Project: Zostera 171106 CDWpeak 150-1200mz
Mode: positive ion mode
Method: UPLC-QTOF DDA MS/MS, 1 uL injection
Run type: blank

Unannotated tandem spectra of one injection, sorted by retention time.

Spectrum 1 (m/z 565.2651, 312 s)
547.3094 100
548.3124 21

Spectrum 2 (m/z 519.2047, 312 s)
503.2848 100
504.2898 22

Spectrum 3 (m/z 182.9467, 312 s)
155.0820 46
163.0428 100
164.9951 44
165.0483 38
165.1256 32
165.9257 32
167.8501 43
170.1066 35

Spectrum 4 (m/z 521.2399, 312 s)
199.1275 8
199.1355 11
503.2823 100
504.2869 22

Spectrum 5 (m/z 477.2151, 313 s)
172.8634 3
177.1058 4
177.1165 5
183.0569 3
187.1405 3
199.1323 100
200.8765 3
225.1435 3
281.0211 4
285.1716 5
300.1050 4
305.0331 3
331.9100 8
338.2989 3
353.0935 5
363.2159 4
385.0119 3
391.3042 3
394.1120 6
396.1053 5
396.8516 3
405.1930 3
410.4948 4
419.2113 3
423.1424 4
440.0611 4
452.5067 3
458.1497 7
458.2299 5
459.2441 24
459.2642 34
459.2860 3
459.3182 4
460.2574 8
461.2673 5
470.1110 3

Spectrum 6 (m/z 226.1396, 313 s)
155.0811 6
166.0032 8
166.9637 16
171.1059 7
178.9898 10
180.1765 14
183.9395 13
183.9640 21
183.9906 8
184.0195 8
184.0333 13
184.9631 7
184.9719 6
184.9840 14
184.9970 26
185.0056 9
185.0867 6
186.1896 12
186.9574 60
186.9809 14
187.0313 6
187.9548 6
188.0563 16
189.0177 9
190.0658 6
198.1866 10
208.1698 100
209.1692 12
209.1756 6
226.1371 16

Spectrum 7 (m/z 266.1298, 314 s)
153.9787 14
155.0601 28
177.1022 11
179.1178 11
184.0288 100
185.0113 15
185.9817 12
186.0395 23
199.1439 41
204.0558 12
205.8732 12
205.9178 12
209.1276 15
223.9092 41
225.0241 14
225.1126 13
226.0457 23
226.0709 16
226.0848 23
227.0529 13
227.1204 12
228.2296 40
229.0048 13
230.1412 17
235.0861 12
249.1388 19
252.2334 13

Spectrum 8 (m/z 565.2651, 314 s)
547.3095 100
548.3136 15
549.3185 3

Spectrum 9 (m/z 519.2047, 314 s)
281.0620 2
503.2847 100
504.2845 10
504.3094 4

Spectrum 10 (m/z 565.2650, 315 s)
199.1284 3
547.3084 100
548.3143 21

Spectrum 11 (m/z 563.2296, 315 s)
199.1310 2
547.3085 100
548.3125 19

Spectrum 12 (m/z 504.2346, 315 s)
183.1353 3
199.1319 100
200.1364 4

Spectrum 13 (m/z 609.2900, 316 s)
591.3326 100
592.3389 34

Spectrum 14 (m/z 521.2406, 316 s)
181.1301 3
199.1329 100
200.1379 2
210.0380 2
222.1441 2
240.9144 2
243.1639 2
267.8459 2
271.2612 2
300.0756 2
316.1555 2
348.8759 3
360.3573 2
389.1401 3
410.7942 3
433.8312 3
472.4550 2
503.2638 8
503.2892 21
504.2733 3
504.2954 5

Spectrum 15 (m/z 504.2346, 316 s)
183.1367 4
199.1331 100
200.1318 2

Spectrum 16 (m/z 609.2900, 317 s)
591.3367 100
592.3397 22

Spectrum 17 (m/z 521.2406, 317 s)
162.0568 4
166.0857 3
173.9629 3
199.1329 100
215.1326 3
217.1448 3
221.1337 3
229.1087 4
256.8982 5
267.0663 11
270.0503 4
276.1721 3
283.8542 6
300.0963 4
321.1199 3
331.0450 3
337.2329 6
338.2179 3
340.3600 4
344.0927 5
354.1298 4
356.9799 6
369.2268 5
375.1287 6
382.2247 3
386.9232 4
390.0460 4
425.9280 5
430.1314 6
441.2224 4
441.2525 3
453.4684 7
461.9848 3
502.2834 4
503.2312 3
514.5295 6

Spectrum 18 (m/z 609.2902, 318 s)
199.1302 4
591.3380 100
592.3380 18
593.3417 4

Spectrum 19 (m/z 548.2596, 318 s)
183.1416 4
199.1320 100

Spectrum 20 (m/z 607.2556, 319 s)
591.3376 100
592.3388 20
593.3414 2

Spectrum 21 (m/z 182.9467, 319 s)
163.0790 29
164.1128 38
165.0938 100
167.0096 56
167.1449 29
178.9874 39

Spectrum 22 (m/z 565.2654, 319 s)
199.1319 100
199.1405 57
221.1324 6
239.0725 8
265.1121 11
287.0729 19
303.0561 9
313.0669 6
317.0914 10
338.1922 7
340.1240 16
352.0867 8
360.8832 9
367.0822 23
371.0447 7
377.2111 8
389.1137 7
390.0569 8
397.7470 7
406.0574 7
413.4115 10
437.8301 14
441.8106 27
452.3628 7
483.0874 7
483.1172 7
485.0469 7
486.1662 9
516.0311 7
521.2457 8
547.3136 84
547.3561 6
548.2917 12
548.3124 35
549.2161 7
549.3314 12

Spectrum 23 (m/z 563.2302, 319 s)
152.0636 41
166.0327 23
195.9874 25
211.1367 53
240.0403 26
251.0460 29
281.3058 31
313.1588 24
336.9890 25
342.9905 41
358.9454 25
373.3887 21
409.4768 47
422.0226 38
428.9746 24
431.5031 23
436.4983 23
441.8014 44
442.7980 30
449.1924 23
459.0726 23
473.2368 22
475.8207 26
479.9440 23
483.8984 70
496.8462 24
507.2867 23
541.7917 25
542.9077 23
545.2968 26
547.2855 22
547.3167 100
547.3362 37
548.3151 58
548.3699 30
549.2829 40

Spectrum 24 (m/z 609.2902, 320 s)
199.1324 11
591.3364 100
592.3387 30
593.3337 4

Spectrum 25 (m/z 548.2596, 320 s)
183.1368 2
199.1330 100

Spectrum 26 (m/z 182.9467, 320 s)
151.0374 32
151.0729 100
154.0952 66
155.0805 52
162.0863 33

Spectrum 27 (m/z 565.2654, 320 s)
178.1177 15
199.1291 25
199.1401 100
223.1321 15
247.1870 14
253.0848 28
298.0650 21
299.2648 19
311.0931 14
311.2383 14
314.8945 13
327.1368 12
344.1304 23
361.9126 14
366.1146 17
372.1628 15
376.7079 14
399.2086 15
403.1184 14
405.1531 22
413.3267 14
419.8062 19
421.7119 13
425.2459 17
436.1613 15
445.1933 17
454.0412 14
463.5683 16
473.0339 23
485.0974 14
487.1898 22
488.0487 22
491.2552 15
522.2568 13
547.3082 89
548.3059 91

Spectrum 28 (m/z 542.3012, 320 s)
168.0598 6
182.9740 5
199.1300 100
199.1398 23
200.1345 23
209.9953 5
233.0647 4
235.1430 4
242.0800 5
245.0986 7
250.9289 4
267.9510 9
275.1092 4
308.1626 5
310.0874 5
353.2200 6
370.9100 5
370.9666 4
387.0374 7
397.9908 10
410.7566 5
414.2156 5
421.2694 6
438.7706 6
443.8070 9
447.1894 5
450.2658 5
460.1549 6
462.1157 4
465.1404 4
467.1814 4
492.1957 5
493.7336 5
505.1238 4
505.2736 7
527.1635 5

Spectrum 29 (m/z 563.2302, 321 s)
167.1100 15
223.9564 17
241.9880 30
257.0420 18
278.1294 24
294.1535 32
299.7533 16
304.9543 15
307.8754 17
336.8123 26
344.1291 17
344.9729 17
350.8440 15
353.7705 15
355.0767 17
357.0678 17
359.0649 22
368.9828 15
381.0886 15
400.2432 31
435.0769 18
435.1789 19
439.1037 18
441.7984 25
450.2165 19
456.4173 31
462.2717 21
476.1156 16
483.1844 16
483.5394 36
503.8976 24
505.0033 26
545.2857 61
548.3370 100

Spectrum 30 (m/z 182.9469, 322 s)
153.9583 100
164.0849 76
165.0542 93

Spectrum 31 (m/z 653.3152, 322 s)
184.1801 4
199.1259 8
199.1401 6
217.0236 4
286.2682 4
322.7892 4
325.0984 5
370.7839 4
370.9223 4
372.8204 4
395.7761 5
411.7775 4
474.2744 6
482.2558 4
494.9039 4
511.3983 4
519.7337 4
525.0742 4
602.9217 9
635.3617 100
636.1921 4
636.3216 9
636.3656 39
636.3920 7
637.3856 4

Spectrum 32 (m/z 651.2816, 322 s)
191.1252 12
199.1272 13
247.0600 12
253.0525 15
267.1088 14
269.9094 13
276.0397 13
339.0107 15
357.7310 24
367.2570 15
375.7697 18
393.6553 13
403.4329 14
421.1107 15
445.1549 15
451.0684 14
491.0196 21
495.1091 50
513.5461 15
522.2802 13
527.8949 13
528.9984 16
531.0198 13
535.6725 24
539.1090 12
547.2989 16
613.8550 36
633.3466 24
635.3618 100
635.3835 49
636.2265 13
636.3311 32
636.3583 18
636.9790 13
639.1273 13
644.8875 16

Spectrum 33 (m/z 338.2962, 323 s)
153.1244 3
155.1402 6
167.1462 4
177.1595 3
179.1765 3
181.1606 7
191.1837 5
197.1909 4
199.1343 3
208.0065 3
212.2003 4
218.9115 4
219.0143 4
219.2135 5
221.1930 6
225.0796 3
233.2277 4
240.2361 6
251.2409 5
254.2563 3
257.8316 4
266.1440 4
296.2915 5
299.9707 3
301.0746 100
301.1494 8
303.3001 58
303.3233 6
304.3098 15
321.3171 76
322.3143 8
322.3272 14
323.1348 3

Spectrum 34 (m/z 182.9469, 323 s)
165.1309 100
172.9995 85

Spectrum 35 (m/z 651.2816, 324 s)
188.0955 32
201.0576 18
227.0685 19
277.2029 33
325.0004 39
361.1861 19
377.3218 20
382.7704 17
395.7087 22
398.8210 26
409.1655 19
410.6687 21
418.7425 19
419.0086 33
434.8875 18
457.5587 18
482.9632 18
493.7565 27
502.8248 18
503.1349 31
503.7446 21
515.0397 27
519.1462 40
519.3162 32
528.1429 30
531.0498 25
532.8633 20
550.2501 17
565.1663 21
580.3086 22
587.1548 22
596.2152 21
619.9938 22
635.2767 25
635.3588 100
644.7971 18

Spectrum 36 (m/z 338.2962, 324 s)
150.1373 4
151.1481 3
153.1301 5
153.1711 3
156.1346 5
163.1540 3
177.1628 4
184.1677 9
191.1774 5
198.1844 3
205.1869 4
212.2052 6
219.8837 2
226.2138 2
233.2299 10
237.2220 4
247.2462 5
250.0964 3
254.2480 5
255.8384 3
260.1263 3
268.2753 6
278.8934 3
282.2817 3
301.0750 100
301.1447 19
303.3047 51
304.3077 17
314.3114 4
321.1720 3
321.3133 43
321.3315 6
322.3026 3
322.3211 12
323.1985 4

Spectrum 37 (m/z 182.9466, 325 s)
151.0682 69
155.0722 100
157.1241 54
169.0993 81
169.9074 65

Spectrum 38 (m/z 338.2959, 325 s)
151.1117 7
151.1561 3
156.1454 4
177.1603 7
184.1731 4
191.1752 7
193.0846 3
209.1951 7
213.9116 5
219.2186 3
226.2155 4
235.1221 4
236.0687 6
241.2375 3
251.2405 4
255.8443 5
257.8297 6
268.2604 5
269.2706 4
299.1124 3
301.0766 100
301.1367 8
301.1519 7
303.2968 23
303.3076 71
303.3289 3
304.3092 21
319.1566 4
321.3145 58
321.3469 3
322.3247 18

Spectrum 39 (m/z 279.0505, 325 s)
195.9128 100
200.0004 40
201.0399 61
201.0521 44
238.9747 29
239.0175 29
241.8816 33
247.2466 34

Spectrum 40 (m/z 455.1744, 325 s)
161.1014 17
170.0989 12
199.1303 24
205.1023 13
211.0945 36
211.1024 14
226.1864 14
237.9022 18
241.1069 18
255.0974 13
267.0941 13
267.1260 75
269.0975 13
279.2023 20
285.1346 36
296.0867 26
304.2130 12
339.1634 32
339.2550 16
343.1866 39
343.2673 33
361.1436 15
365.1547 16
371.1666 13
374.9344 14
383.1647 25
413.2532 25
413.2756 100
414.2758 45
417.1815 33
437.2364 14
440.3788 14
442.1799 13
446.4704 16
